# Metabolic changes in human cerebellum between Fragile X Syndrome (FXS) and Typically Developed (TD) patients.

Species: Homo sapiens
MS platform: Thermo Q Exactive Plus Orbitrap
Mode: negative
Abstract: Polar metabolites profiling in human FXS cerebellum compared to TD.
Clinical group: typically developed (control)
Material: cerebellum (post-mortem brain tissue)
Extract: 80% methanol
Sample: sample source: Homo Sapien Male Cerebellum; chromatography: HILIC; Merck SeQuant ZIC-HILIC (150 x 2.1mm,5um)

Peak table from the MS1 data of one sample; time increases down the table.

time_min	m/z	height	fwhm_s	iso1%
9.82	280.973	3.4e4	13	-
9.82	263.039	2.5e4	11	-
9.84	174.946	1.7e5	14	-
9.84	232.990	1.6e5	12	-
9.84	279.982	1.4e5	8	17
9.84	168.990	1.1e5	10	-
9.84	359.120	9.5e4	9	12
9.84	126.948	6.1e4	13	-
9.84	457.044	5.2e4	7	15
9.84	321.064	5.1e4	7	-
9.84	100.932	4.9e4	13	-
9.84	613.960	4.7e4	17	-
9.84	234.976	4.2e4	12	-
9.84	695.078	3.3e4	10	-
9.84	122.024	3.0e4	35	-
9.85	274.873	1.7e5	44	-
9.85	280.980	2.6e4	10	-
9.87	83.024	2.2e5	9	-
9.87	145.050	1.6e5	10	-
9.87	132.056	1.6e5	11	-
9.87	298.046	1.5e5	13	-
9.87	136.051	1.3e5	6	-
9.87	71.013	1.2e5	14	-
9.87	163.062	1.2e5	10	-
9.87	148.051	1.2e5	6	-
9.87	134.035	1.1e5	4	-
9.87	92.024	9.0e4	9	-
9.87	260.125	8.7e4	15	18
9.87	91.029	8.4e4	10	-
9.87	150.066	8.3e4	6	-
9.87	131.035	7.2e4	19	-
9.87	121.051	6.9e4	4	-
9.87	120.056	6.8e4	10	-
9.87	82.029	6.6e4	4	-
9.87	377.990	6.2e4	7	13
9.87	95.024	6.0e4	9	-
9.87	72.992	4.7e4	13	-
9.87	260.026	4.6e4	18	-
9.87	124.050	4.5e4	7	-
9.87	515.983	4.4e4	15	-
9.87	114.019	4.3e4	14	-
9.87	209.030	3.4e4	32	-
9.87	275.872	3.3e4	33	-
9.87	332.953	3.0e4	19	-
9.87	380.133	2.6e4	9	-
9.89	129.055	1.8e5	66	-
9.89	230.991	7.1e4	11	-
9.89	302.147	5.9e4	14	14
9.89	331.948	5.8e4	8	-
9.89	233.939	4.6e4	11	-
9.89	115.920	3.9e4	33	-
9.89	440.958	2.9e4	9	-
9.92	268.916	1.1e5	12	-
9.92	162.957	5.8e4	126	-
9.92	387.010	4.2e4	13	-
9.92	170.938	3.9e4	14	-
9.92	418.006	3.6e4	12	-
9.92	199.097	3.4e4	20	-
9.92	220.147	2.9e4	26	-
9.92	287.029	2.8e4	10	-
9.92	230.945	2.5e4	15	-
9.92	358.871	2.4e4	10	-
9.94	289.033	1.8e5	13	-
9.94	198.917	6.8e4	42	-
9.94	505.989	6.5e4	15	-
9.94	144.959	5.8e4	13	-
9.94	114.055	3.4e4	53	-
9.94	167.057	2.5e4	13	-
9.96	445.054	1.4e5	12	18
9.96	388.959	6.2e4	12	18
9.96	133.065	3.7e4	10	-
9.96	215.936	3.7e4	17	-
10.01	274.141	1.7e5	11	19
10.01	288.977	3.7e4	9	-
10.01	450.839	3.2e4	35	-
10.01	171.897	2.5e4	25	-
10.06	336.888	6.1e4	31	-
10.06	214.879	5.1e4	49	-
10.06	348.843	4.0e4	26	-
10.06	183.138	3.6e4	19	-
10.06	107.049	3.0e4	23	-
10.07	439.086	6.5e4	13	-
10.09	560.141	8.3e4	10	20
10.09	370.826	2.5e4	20	-
10.09	341.109	1.2e5	12	14
10.11	115.039	2.0e5	16	-
10.11	101.060	1.4e5	12	-
10.11	152.985	6.8e4	13	-
10.11	250.866	6.5e4	25	-
10.11	172.895	4.1e4	34	-
10.11	147.029	3.4e4	6	-
10.11	316.854	4.2e4	25	-
10.13	207.014	1.7e5	15	-
10.13	170.899	1.0e5	29	-
10.16	107.035	1.7e5	7	-
10.16	134.035	4.5e4	7	-
10.16	122.035	4.4e4	9	-
10.16	172.954	4.3e4	12	-
10.16	150.066	3.9e4	10	-
10.16	133.051	3.8e4	6	-
10.16	252.862	3.5e4	16	-
10.16	238.910	3.4e4	24	-
10.16	104.034	3.3e4	38	-
10.16	107.043	3.2e4	6	-
10.16	282.021	2.9e4	9	-
10.18	352.862	3.4e4	29	-
10.18	180.951	2.7e4	32	-
10.21	189.051	2.0e5	13	-
10.21	101.060	1.5e5	31	-
10.21	92.928	1.1e5	26	-
10.21	272.000	9.4e4	15	-
10.21	118.950	6.9e4	70	-
10.21	289.116	5.6e4	9	7
10.23	136.961	5.1e4	31	-
10.23	220.900	3.4e4	22	-
10.23	203.103	3.1e4	9	-
10.26	115.039	1.5e5	15	-
10.26	317.099	5.1e4	11	11
10.26	272.849	3.8e4	22	-
10.26	72.008	3.0e4	188	-
10.26	236.887	2.6e4	25	-
10.28	362.051	2.2e5	10	-
10.28	174.040	1.9e5	6	-
10.28	284.911	1.4e5	9	9
10.28	184.985	7.8e4	12	-
10.28	174.917	2.9e4	22	-
10.30	294.832	1.5e5	18	-
10.30	274.962	3.3e4	9	-
10.33	143.915	1.2e5	28	-
10.33	357.000	7.2e4	10	8
10.33	340.937	3.7e4	9	15
10.33	175.035	3.2e4	9	-
10.33	338.989	2.7e4	12	-
10.33	241.012	2.2e5	10	6
10.33	358.948	1.9e5	9	14
10.35	91.021	2.3e5	6	-
10.35	80.964	2.1e5	4	-
10.35	306.113	7.0e4	10	16
10.35	218.852	3.4e4	20	-
10.35	378.981	3.2e4	8	-
10.38	128.034	1.5e5	6	-
10.38	149.046	3.8e4	10	-
10.38	184.062	2.5e4	6	-
10.40	484.993	3.9e4	12	-
10.40	240.994	2.9e4	10	-
10.43	563.114	7.5e4	9	19
10.43	239.996	5.5e4	9	-
10.43	578.978	5.1e4	11	18
10.43	93.000	3.1e4	66	-
10.43	144.066	2.4e4	25	-
10.45	128.034	2.0e5	7	-
10.45	83.024	1.7e5	10	-
10.45	145.051	1.5e5	10	-
10.45	98.023	1.4e5	58	-
10.45	132.056	1.4e5	16	-
10.45	438.083	1.2e5	13	-
10.45	643.292	9.7e4	10	-
10.45	136.051	9.1e4	10	-
10.45	122.035	8.9e4	6	-
10.45	148.051	8.4e4	12	-
10.45	92.024	7.8e4	10	-
10.45	134.035	7.7e4	10	-
10.45	163.062	7.3e4	12	-
10.45	82.028	6.8e4	10	-
10.45	150.066	6.5e4	7	-
10.45	630.279	5.5e4	10	-
10.45	121.051	5.4e4	10	-
10.45	124.050	5.3e4	10	-
10.45	130.040	5.2e4	13	-
10.45	105.045	5.1e4	7	-
10.45	110.035	4.6e4	9	-
10.45	138.066	3.8e4	6	-
10.45	111.055	3.4e4	9	-
10.45	113.034	3.3e4	15	-
10.45	569.239	3.2e4	13	-
10.45	226.035	3.0e4	9	-
10.46	500.986	9.3e4	10	24
10.46	502.935	2.6e4	12	29
10.48	325.066	2.1e5	12	14
10.48	143.915	1.6e5	6	-
10.48	615.260	1.5e5	10	32
10.48	629.157	7.2e4	8	28
10.48	200.056	4.8e4	12	-
10.48	156.066	2.5e4	16	-
10.48	341.039	5.7e4	10	16
10.48	601.245	5.6e4	10	26
10.48	521.020	4.8e4	12	13
10.48	347.047	3.4e4	13	15
10.50	91.021	2.3e5	9	-
10.50	130.032	1.9e5	12	-
10.50	275.089	1.9e5	9	10
10.50	115.039	1.6e5	7	-
10.50	629.276	1.6e5	12	-
10.50	439.016	3.5e4	12	15
10.50	94.029	3.5e4	102	-
10.50	663.095	3.3e4	9	-
10.50	644.295	3.1e4	13	31
10.50	244.046	3.0e4	10	-
10.50	359.003	2.8e4	12	-
10.50	424.991	2.7e4	13	-
10.50	415.067	2.5e4	12	-
10.50	423.043	1.3e5	12	15
10.50	386.006	4.8e4	12	18
10.52	201.135	6.7e4	16	-
10.52	131.034	5.9e4	18	-
10.52	445.025	4.1e4	10	-
10.52	287.078	3.5e4	9	-
10.52	456.981	2.8e4	14	-
10.52	315.004	2.5e4	12	-
10.57	92.024	3.3e4	7	-
10.60	261.073	3.3e4	9	-
10.60	116.923	3.0e4	9	-
10.62	91.021	2.1e5	9	-
10.65	289.068	1.1e5	10	15
10.65	271.058	3.9e4	8	12
10.65	388.993	3.9e4	11	25
10.67	260.078	1.6e5	9	12
10.67	129.055	1.6e5	19	-
10.67	360.003	7.5e4	9	18
10.67	378.982	4.6e4	10	10
10.67	476.959	3.1e4	9	-
10.67	281.005	7.2e4	11	12
10.67	242.067	3.0e4	10	9
10.69	357.000	5.9e4	10	-
10.69	519.053	2.6e4	9	-
10.72	272.884	5.4e4	29	-
10.72	116.932	2.6e4	10	-
10.72	132.029	2.6e4	19	-
10.74	132.056	2.0e5	7	-
10.74	187.062	4.0e4	4	-
10.74	111.044	3.0e4	58	-
10.77	109.040	2.2e5	19	-
10.77	136.050	9.2e4	6	-
10.77	92.024	7.8e4	13	-
10.77	131.035	7.3e4	6	-
10.77	134.035	7.3e4	12	-
10.77	175.062	5.1e4	9	-
10.77	147.067	4.2e4	10	-
10.77	174.917	3.3e4	32	-
10.77	96.976	2.6e4	20	-
10.77	110.999	2.6e4	18	-
10.77	216.868	2.6e4	26	-
10.77	205.035	2.5e4	18	-
10.79	272.848	3.2e4	12	-
10.79	183.138	3.1e4	22	-
10.79	122.966	2.8e4	28	-
10.79	293.939	2.5e4	10	-
10.82	291.944	4.3e4	10	-
10.82	146.965	3.9e4	15	-
10.82	210.892	3.1e4	26	-
10.82	143.034	2.8e4	6	-
10.82	187.024	2.7e4	10	-
10.82	236.023	5.6e4	11	-
10.84	118.926	1.4e5	48	-
10.84	192.911	6.5e4	32	-
10.84	266.901	3.2e4	10	-
10.84	224.916	2.8e4	22	-
10.87	136.051	8.4e4	9	-
10.87	166.974	4.9e4	9	-
10.87	186.078	4.3e4	6	-
10.87	140.011	2.6e4	12	-
10.89	88.987	4.7e4	15	-
10.91	588.076	5.5e4	11	22
10.91	97.028	3.3e4	13	-
10.91	74.992	3.0e4	57	-
10.94	259.013	2.7e4	8	-
10.94	152.923	2.5e4	34	-
10.96	275.089	2.1e5	10	-
10.96	667.066	6.1e4	10	30
10.96	611.146	4.7e4	9	22
10.96	246.062	3.3e4	9	-
10.96	298.948	2.6e4	26	-
10.97	375.014	2.8e4	9	-
10.99	261.073	2.1e5	13	11
10.99	243.062	6.5e4	9	9
10.99	82.028	6.1e4	19	-
10.99	360.998	3.3e4	10	15
11.01	148.051	1.4e5	6	-
11.01	163.062	1.4e5	6	-
11.01	91.029	1.3e5	4	-
11.01	159.066	1.2e5	6	-
11.01	131.035	1.1e5	6	-
11.01	134.035	9.5e4	6	-
11.01	157.051	9.4e4	6	-
11.01	120.056	9.4e4	15	-
11.01	150.066	8.6e4	7	-
11.01	124.050	6.8e4	6	-
11.01	194.901	3.0e4	10	-
11.01	225.089	2.7e4	4	-
11.01	316.993	2.6e4	10	-
11.04	98.023	1.3e5	38	-
11.04	115.050	2.5e4	25	-
11.06	143.915	1.7e5	37	-
11.06	217.854	1.6e5	20	-
11.06	247.057	1.4e5	10	13
11.06	296.952	5.3e4	20	-
11.06	274.872	5.2e4	13	-
11.06	134.912	3.2e4	69	-
11.06	302.977	3.1e4	8	-
11.06	233.917	2.5e4	9	-
11.09	294.831	2.0e5	11	29
11.09	216.909	1.7e5	9	-
11.09	194.927	1.6e5	9	-
11.09	296.820	1.6e5	6	24
11.09	216.919	9.3e4	12	-
11.09	98.955	9.1e4	10	-
11.09	442.017	8.9e4	12	-
11.09	170.889	7.0e4	10	-
11.09	197.885	6.6e4	7	-
11.09	194.936	5.9e4	10	-
11.09	340.796	4.2e4	13	-
11.09	179.882	4.1e4	9	-
11.09	229.046	4.1e4	10	-
11.09	214.870	3.6e4	10	-
11.09	232.883	3.5e4	7	-
11.09	316.779	3.4e4	7	-
11.09	174.908	2.7e4	15	-
11.09	236.878	2.7e4	10	-
11.09	238.901	2.7e4	13	-
11.09	140.965	2.6e4	7	-
11.11	107.035	2.3e5	20	-
11.11	118.941	1.8e5	12	-
11.11	129.055	1.7e5	22	-
11.11	161.913	1.4e5	115	-
11.11	214.859	7.4e4	18	-
11.11	136.051	6.1e4	26	-
11.11	134.915	5.3e4	13	-
11.11	133.051	5.1e4	7	-
11.11	158.934	5.0e4	10	-
11.11	130.040	4.7e4	6	-
11.11	186.078	4.7e4	15	-
11.11	259.840	4.2e4	6	-
11.11	218.852	3.8e4	18	-
11.11	250.837	3.6e4	9	-
11.11	250.847	3.6e4	7	-
11.11	116.932	3.3e4	26	-
11.13	308.048	3.4e4	9	-
11.13	210.882	3.2e4	15	-
11.13	189.077	3.2e4	23	-
11.13	338.795	2.7e4	13	-
11.13	232.893	2.5e4	12	-
11.16	118.926	1.5e5	15	-
11.16	137.035	3.8e4	74	-
11.16	170.081	2.5e4	26	-
11.18	110.024	3.1e4	67	-
11.21	198.078	2.7e4	7	-
11.23	173.008	1.6e5	12	-
11.23	158.943	6.4e4	77	-
11.23	107.043	2.6e4	25	-
11.23	201.113	2.5e4	20	-
11.26	129.055	1.8e5	7	-
11.26	120.065	1.5e5	35	-
11.26	146.965	7.6e4	7	-
11.26	129.018	6.9e4	15	-
11.26	224.916	2.6e4	19	-
11.26	293.045	4.2e4	12	8
11.28	122.035	6.8e4	16	-
11.28	91.930	5.8e4	80	-
11.28	105.045	5.3e4	26	-
11.28	338.989	4.9e4	22	-
11.28	133.051	4.0e4	13	-
11.28	116.923	3.5e4	10	-
11.28	125.035	2.7e4	23	-
11.33	129.055	1.8e5	13	-
11.33	87.044	1.4e5	85	-
11.33	147.027	2.4e4	29	-
11.35	78.958	2.3e5	16	-
11.35	625.187	6.0e4	13	-
11.38	91.029	5.2e4	13	-
11.38	604.071	5.2e4	9	-
11.38	194.876	2.5e4	20	-
11.40	118.926	1.5e5	10	-
11.40	151.039	2.8e4	101	-
11.43	133.013	1.3e5	42	-
11.43	205.035	5.6e4	13	-
11.45	107.035	1.7e5	6	-
11.45	191.019	6.8e4	48	-
11.45	284.979	3.9e4	17	-
11.45	186.078	3.9e4	7	-
11.45	132.085	3.5e4	16	-
11.45	149.046	2.6e4	23	-
11.45	177.077	2.6e4	9	-
11.46	249.003	4.1e4	17	-
11.48	115.039	1.9e5	76	-
11.48	143.915	1.5e5	105	-
11.48	319.093	3.1e4	12	-
11.48	231.008	2.6e4	11	-
11.50	91.021	2.3e5	7	-
11.50	99.925	9.5e4	255	-
11.50	251.042	6.3e4	16	-
11.50	100.932	5.3e4	16	-
11.50	171.074	4.0e4	17	-
11.50	109.941	2.8e4	18	-
11.52	195.905	2.0e5	126	-
11.52	101.023	9.6e4	39	-
11.52	205.012	5.5e4	19	-
11.52	216.060	4.5e4	16	-
11.52	236.125	2.4e4	29	-
11.55	120.065	1.4e5	6	-
11.55	134.035	6.1e4	4	-
